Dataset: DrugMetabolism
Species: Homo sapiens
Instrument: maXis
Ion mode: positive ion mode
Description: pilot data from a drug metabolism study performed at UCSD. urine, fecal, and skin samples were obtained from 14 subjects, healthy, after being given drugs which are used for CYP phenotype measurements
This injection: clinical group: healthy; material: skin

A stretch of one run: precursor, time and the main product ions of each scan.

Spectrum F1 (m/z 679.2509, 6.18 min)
99.0778;47
117.0887;65
337.1044;443
338.1113;90
365.1364;999
366.1390;312
367.1386;45
603.4396;80
677.4897;75

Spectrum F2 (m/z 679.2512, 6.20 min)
337.1061;460
338.1073;60
365.1374;999
366.1405;148
525.3704;41
603.4511;42
677.4777;67

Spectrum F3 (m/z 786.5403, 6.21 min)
99.0757;21
215.1444;18
244.1725;16
337.1079;21
365.1358;64
366.1425;26
588.5298;23
783.5360;78
783.8778;86
784.0557;21
784.2067;79
784.5439;47
784.8812;34
786.5375;999

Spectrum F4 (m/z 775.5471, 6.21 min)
99.0743;304
117.0861;325
175.1300;583
186.1234;657
215.1402;571
244.1649;999
273.1906;606
302.2061;768
331.2238;447
389.2455;296
447.2941;709
505.3393;497
563.3809;609
679.4568;330

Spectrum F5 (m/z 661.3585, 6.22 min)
87.0394;44
117.0874;46
233.1723;45
339.2891;265
340.2954;129
365.1391;43
495.2644;39
541.4033;51
551.3334;36
581.3974;43
581.4645;36
607.3939;62
659.5072;807
661.3567;999

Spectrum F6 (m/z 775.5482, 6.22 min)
99.0758;445
115.0718;421
117.0875;732
175.1304;455
186.1218;999
215.1453;896
233.1756;499
244.1649;810
273.1870;770
302.2076;536
447.2906;462
505.3371;554
621.4179;435
772.0150;455

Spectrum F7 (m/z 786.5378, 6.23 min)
117.0869;19
133.0824;18
244.1656;20
365.1367;70
389.2516;15
407.3693;14
617.3259;15
783.5408;75
783.8708;77
784.0715;29
784.2059;83
784.5519;67
784.8771;20
786.5393;999

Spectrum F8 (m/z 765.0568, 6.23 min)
99.0782;147
108.0815;378
115.0711;345
117.0870;780
137.1040;448
166.1264;421
175.1303;999
176.1345;159
195.1501;190
204.1526;309
233.1743;839
262.1970;195
291.2171;273
367.2673;208

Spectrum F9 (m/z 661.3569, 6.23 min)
87.0376;41
89.0558;43
117.0883;107
133.0839;88
289.2188;40
339.2908;45
340.2927;89
371.2298;49
582.4596;70
604.5429;51
607.3981;41
659.4399;63
659.5041;411
661.3578;999

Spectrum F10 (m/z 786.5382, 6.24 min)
117.0888;22
137.1040;17
365.1388;32
563.3796;16
766.5894;15
776.0446;23
783.5388;68
783.5975;27
783.8732;126
783.9389;16
784.2008;67
784.5438;52
784.8780;24
786.5410;999

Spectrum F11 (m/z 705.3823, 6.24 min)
201.1544;34
337.1020;54
365.1362;519
366.1442;139
585.4389;55
625.5033;44
664.9374;33
703.5356;684
705.3820;999

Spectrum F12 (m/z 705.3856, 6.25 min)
133.0818;30
161.1133;30
177.1110;39
224.1697;25
365.1344;538
366.1353;123
585.4308;52
586.4423;29
625.4897;91
687.1454;24
702.5145;31
702.5527;37
703.5317;375
705.3845;999

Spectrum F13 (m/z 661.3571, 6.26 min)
108.0822;81
115.0695;57
117.0872;164
133.0828;92
137.1033;87
175.1291;143
233.1772;104
345.1699;49
581.4564;111
582.4637;71
607.4078;65
658.4741;55
659.5051;818
661.3575;999

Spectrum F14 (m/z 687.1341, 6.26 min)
117.0861;76
267.1852;67
337.1090;72
341.9809;83
603.4468;659
604.4497;478
604.5240;81
606.4495;81
607.3813;62
633.4691;72
666.6321;92
684.6666;138
685.4415;191
687.1367;999

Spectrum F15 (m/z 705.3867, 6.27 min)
103.0713;38
138.0926;19
179.1108;19
365.1367;395
366.1430;68
367.1491;19
397.3463;19
585.4349;46
625.4945;85
626.4819;34
664.0846;23
701.5005;38
703.5441;109
705.3831;999

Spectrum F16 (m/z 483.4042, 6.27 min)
108.0882;75
153.0897;94
165.1206;89
173.0797;78
236.2303;83
252.2688;73
252.2887;73
332.0486;78
405.3553;75
421.3684;94
442.1527;97
465.8278;70
481.3676;154
483.4052;999

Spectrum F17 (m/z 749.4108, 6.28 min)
87.0413;90
115.0765;38
117.0860;78
175.1349;84
669.5125;46
670.5240;36
745.1732;36
745.5150;260
745.8444;263
746.1917;88
746.5052;61
746.5853;41
747.5336;35
749.4094;999

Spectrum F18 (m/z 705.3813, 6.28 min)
108.0801;27
286.2405;29
365.1346;517
366.1398;102
457.2493;27
587.4376;33
625.4866;32
625.9221;27
701.5048;30
702.4520;38
703.3328;30
703.5496;61
703.6990;32
705.3846;999

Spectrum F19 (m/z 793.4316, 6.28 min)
87.0380;38
99.0741;37
130.0936;38
157.1019;40
175.1292;50
195.1360;54
196.1237;38
337.1054;67
338.1324;47
674.4897;43
719.9904;40
790.5621;50
791.5770;67
793.4332;999

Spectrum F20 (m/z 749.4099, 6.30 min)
99.0783;37
117.0862;44
133.0828;55
175.1319;80
233.1730;41
349.2603;36
629.4539;58
669.5152;45
670.5082;39
745.5049;288
745.8490;188
746.1839;112
747.5648;80
749.4069;999

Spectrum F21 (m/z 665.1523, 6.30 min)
89.0560;183
108.0813;465
117.0873;999
137.1045;322
157.1211;294
166.1251;291
175.1307;999
176.1315;266
233.1719;288
495.2686;266
607.3964;193
662.3667;259
663.4525;655
663.5330;209

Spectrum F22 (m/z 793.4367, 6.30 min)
175.1275;87
244.1704;26
337.1018;31
388.2907;38
404.1593;29
407.3126;32
414.3738;26
674.4731;26
713.5549;26
789.5572;26
790.5267;29
791.5697;41
791.6646;27
793.4333;999

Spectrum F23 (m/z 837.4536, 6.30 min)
100.0785;46
173.0751;69
206.1371;49
283.2665;118
563.3627;54
577.3734;53
578.0228;46
635.7350;47
674.9833;47
717.5091;54
736.5373;82
758.5729;66
833.8429;62
837.4606;999

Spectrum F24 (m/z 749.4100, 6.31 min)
133.0844;35
137.1050;35
175.1306;62
215.1527;27
224.1883;27
669.5163;57
745.1786;72
745.5095;237
745.8435;224
746.1713;116
746.5191;52
747.5451;32
747.5786;33
749.4059;999

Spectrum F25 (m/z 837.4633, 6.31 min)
99.0371;42
113.1280;42
117.0818;50
157.1190;74
175.1441;52
221.8147;56
233.1721;111
263.1289;40
467.3407;35
833.4850;69
833.6533;37
834.3324;49
834.8434;70
837.4589;999

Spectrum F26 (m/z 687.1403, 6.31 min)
99.0759;87
117.0870;207
163.1099;77
166.1241;174
175.1317;97
233.1739;166
384.3836;83
603.4459;450
604.4437;263
611.9251;77
684.5509;107
685.4386;190
685.5206;148
687.1329;999

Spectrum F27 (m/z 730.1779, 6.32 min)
81.0253;139
99.0756;306
108.0807;192
117.0856;239
137.1048;212
157.1188;137
166.1238;412
175.1324;296
195.1423;159
215.1480;241
216.1505;135
234.1781;177
647.4708;999
648.4677;481

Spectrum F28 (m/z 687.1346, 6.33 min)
109.0978;52
115.0678;55
137.1052;82
221.2579;59
287.1910;55
403.2439;52
447.3037;71
603.4457;128
604.4426;89
609.2589;55
684.6321;80
684.9703;64
685.4338;469
687.1358;999

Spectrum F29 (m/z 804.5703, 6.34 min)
87.0384;297
117.0870;927
175.1304;999
185.1128;286
186.1239;419
206.1394;406
215.1442;451
233.1728;286
244.1656;369
273.1880;596
302.2101;315
389.2460;385
447.2917;283
563.3721;491

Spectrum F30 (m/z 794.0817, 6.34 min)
99.0777;379
101.0916;418
108.0794;697
115.0705;374
117.0881;764
137.1033;658
145.1193;374
166.1257;463
173.1148;602
175.1326;999
204.1504;519
233.1718;965
262.1925;357
291.2162;446

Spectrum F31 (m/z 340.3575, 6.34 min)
83.0796;86
127.1099;96
163.0712;299
170.1492;86
185.1266;103
197.1015;82
203.9935;113
233.2206;76
255.2598;86
263.1667;117
278.0232;86
311.1172;89
338.1075;621
340.3621;999

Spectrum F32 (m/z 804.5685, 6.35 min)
117.0883;615
175.1295;603
186.1241;644
215.1453;381
233.1741;360
244.1647;434
273.1867;999
302.2056;405
447.2972;700
505.3301;556
621.4155;355
679.4610;402
737.5005;378
800.5317;358

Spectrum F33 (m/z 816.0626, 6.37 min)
99.0767;17
186.1228;18
264.1854;15
299.0597;18
438.2815;20
505.3500;18
735.5221;33
795.5481;21
812.5571;18
813.0707;19
813.5892;72
814.0818;38
814.5479;262
816.0601;999

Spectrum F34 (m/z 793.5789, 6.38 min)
99.0767;230
108.0817;705
115.0716;213
117.0861;568
137.1032;331
157.1202;277
159.1351;218
166.1274;443
175.1326;720
176.1298;221
204.1551;440
233.1748;999
262.1960;330
291.2173;397

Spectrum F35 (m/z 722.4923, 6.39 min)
117.0901;69
175.1296;79
439.2079;69
495.2668;229
496.2681;78
551.3271;297
552.3301;77
607.3904;368
608.3986;160
663.4520;999
664.4570;392
665.4597;92
685.4331;145
686.4535;72

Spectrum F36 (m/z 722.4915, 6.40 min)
117.0888;52
233.1738;49
439.2068;84
495.2630;229
496.2724;84
551.3296;280
552.3296;99
607.3922;422
608.3956;179
663.4556;999
664.4569;465
665.4658;106
685.4335;239
686.4436;64

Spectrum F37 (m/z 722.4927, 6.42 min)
117.0872;43
383.1432;41
439.2056;97
495.2664;151
496.2697;64
551.3282;342
552.3312;91
607.3904;394
608.3947;135
663.4540;999
664.4563;518
665.4576;69
685.4330;233
686.4363;49

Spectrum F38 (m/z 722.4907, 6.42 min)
175.1317;41
495.2639;75
496.2675;44
551.3300;179
552.3313;44
607.3900;278
608.3943;121
663.4554;999
664.4576;446
665.4637;93
685.4346;188
686.4426;48

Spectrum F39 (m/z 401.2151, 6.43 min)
163.0763;199
208.9831;84
262.0470;162
278.0889;208
317.7024;90
352.6765;999
353.1800;860
353.6777;635
354.1793;123
354.6752;162
361.7053;108
377.0031;87
398.6750;111
399.3036;581

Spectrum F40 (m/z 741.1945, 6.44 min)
239.0896;217
281.0520;207
299.0622;999
300.0631;242
301.0624;200
355.0659;138
359.0286;347
360.0240;139
361.0276;143
415.0450;228
429.0902;294
431.0910;138
503.1099;722
504.1109;226

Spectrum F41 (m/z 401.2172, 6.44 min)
115.9609;118
133.9658;170
163.0697;298
271.9367;114
280.0857;132
299.1647;191
352.6770;999
353.1780;524
353.6756;562
354.1750;194
355.1910;212
369.0029;278
377.9986;270
399.3078;583

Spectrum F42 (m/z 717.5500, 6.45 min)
133.0844;91
137.0912;45
175.1293;79
365.1344;43
383.1413;92
439.2068;74
495.2668;227
551.3316;322
607.3889;420
663.4529;999
714.5176;94
715.5330;42
715.5622;54
717.5486;633

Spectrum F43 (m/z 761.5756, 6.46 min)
87.0397;174
115.0712;140
117.0861;283
175.1321;293
195.1603;99
295.1220;91
342.9479;91
349.2580;93
445.2195;125
664.4596;104
758.0895;122
759.5992;164
759.7667;101
761.5737;999

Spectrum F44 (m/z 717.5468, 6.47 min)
117.0884;105
140.1346;99
146.0913;66
189.1104;66
439.2071;93
495.2578;136
495.2931;91
551.3367;377
607.3873;426
663.4503;696
664.4559;146
686.8099;84
713.5276;148
717.5461;999

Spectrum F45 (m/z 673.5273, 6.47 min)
81.0255;170
87.0390;149
108.0815;333
115.0693;127
117.0865;307
166.1248;276
215.1486;163
233.1729;132
234.8303;130
337.1068;125
365.1367;473
505.3291;135
621.4186;125
673.5196;999

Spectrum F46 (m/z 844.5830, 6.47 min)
75.0397;85
175.1328;67
180.1429;107
210.1347;75
264.1796;75
324.2276;95
517.2420;70
737.5097;70
778.5876;72
815.3837;72
840.6826;92
841.6531;92
842.6150;110
844.5787;999

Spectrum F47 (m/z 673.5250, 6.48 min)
108.0836;83
117.0872;202
137.1015;128
157.1234;138
186.1196;151
215.1481;141
233.1765;160
273.1847;155
293.2000;103
337.1046;94
365.1384;230
563.3748;88
671.4588;78
673.5240;999

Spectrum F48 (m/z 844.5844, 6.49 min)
115.0752;39
117.0873;92
183.1314;42
206.1306;42
247.1585;40
299.0594;42
303.2076;42
337.1091;40
361.2574;44
377.2985;56
778.7037;56
841.6189;127
842.6013;80
844.5778;999

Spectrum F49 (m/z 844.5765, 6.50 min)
99.0782;31
166.1259;30
175.1298;46
273.1937;45
332.2352;33
403.7707;28
505.3300;42
655.7286;25
668.4637;25
813.6439;28
841.6209;52
842.4658;25
842.6005;58
844.5804;999

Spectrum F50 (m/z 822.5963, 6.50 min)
117.0872;813
137.1043;364
157.1202;192
175.1324;999
195.1514;149
204.1550;464
215.1648;146
233.1739;402
262.1948;405
291.2188;267
349.2611;151
407.2938;192
438.2902;205
820.5955;216

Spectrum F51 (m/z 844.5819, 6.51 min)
117.0900;27
175.1319;21
215.1451;30
233.1781;19
234.1891;33
447.2970;42
505.3289;43
619.3950;19
621.3986;19
841.8297;19
842.0817;29
842.4879;23
842.5844;30
844.5805;999

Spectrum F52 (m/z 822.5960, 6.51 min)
99.0765;438
108.0815;548
115.0725;417
117.0877;999
137.1018;406
166.1248;311
175.1323;603
195.1525;314
204.1537;746
233.1735;830
291.2196;364
367.2639;142
425.3059;153
599.4401;142

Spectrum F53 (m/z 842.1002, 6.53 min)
137.1053;551
173.0873;345
175.1282;691
179.0648;401
233.1671;654
244.1593;532
331.2322;551
337.0990;411
366.1424;411
418.7972;458
664.0071;345
736.2457;430
839.5018;401
842.1054;999

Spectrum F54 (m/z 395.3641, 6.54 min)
117.0628;525
145.0976;704
147.1167;781
152.9784;487
159.1140;807
161.1290;500
173.1291;935
185.1606;410
200.1480;410
215.1870;487
277.1043;423
337.0976;999
393.2037;640
393.3379;730

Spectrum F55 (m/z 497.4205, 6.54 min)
149.0619;65
163.0685;67
181.0833;65
198.0691;60
215.1007;60
224.0896;62
270.9910;54
324.9975;75
369.0160;65
381.8055;148
426.7948;71
447.7896;77
489.8065;183
497.4179;999

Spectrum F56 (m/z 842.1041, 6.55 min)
101.0909;263
117.0840;324
175.1341;999
186.1214;533
233.1735;324
270.7086;250
389.2510;257
563.3730;338
619.4318;277
621.4028;297
621.4344;614
833.6088;277
840.1248;270
842.1143;648

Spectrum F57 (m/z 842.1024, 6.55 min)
115.0690;186
117.0890;208
175.1309;199
215.1436;147
244.1621;192
302.2127;150
340.7300;144
447.2858;343
456.3230;166
525.3513;163
738.5209;195
838.5455;157
839.6506;195
842.1011;999

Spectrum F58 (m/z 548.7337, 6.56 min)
108.0807;999
117.0856;570
118.0929;192
137.0995;399
157.1227;237
175.1291;954
195.1510;202
198.0818;182
233.1772;348
240.9354;227
257.0966;202
298.3524;202
517.3953;227
546.3700;363

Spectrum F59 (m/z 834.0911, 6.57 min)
117.0877;490
175.1308;612
186.1230;757
215.1444;999
244.1640;772
273.1882;842
302.2068;661
331.2291;453
389.2531;413
447.2944;389
505.3372;419
621.4206;450
679.4620;462
830.5656;479

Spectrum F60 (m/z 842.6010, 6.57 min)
117.0877;778
157.0969;467
175.1305;892
215.1420;377
302.2069;434
476.3303;409
514.3676;377
564.3815;418
621.4142;581
677.4559;401
679.4550;450
737.5075;696
827.9120;352
842.6127;999
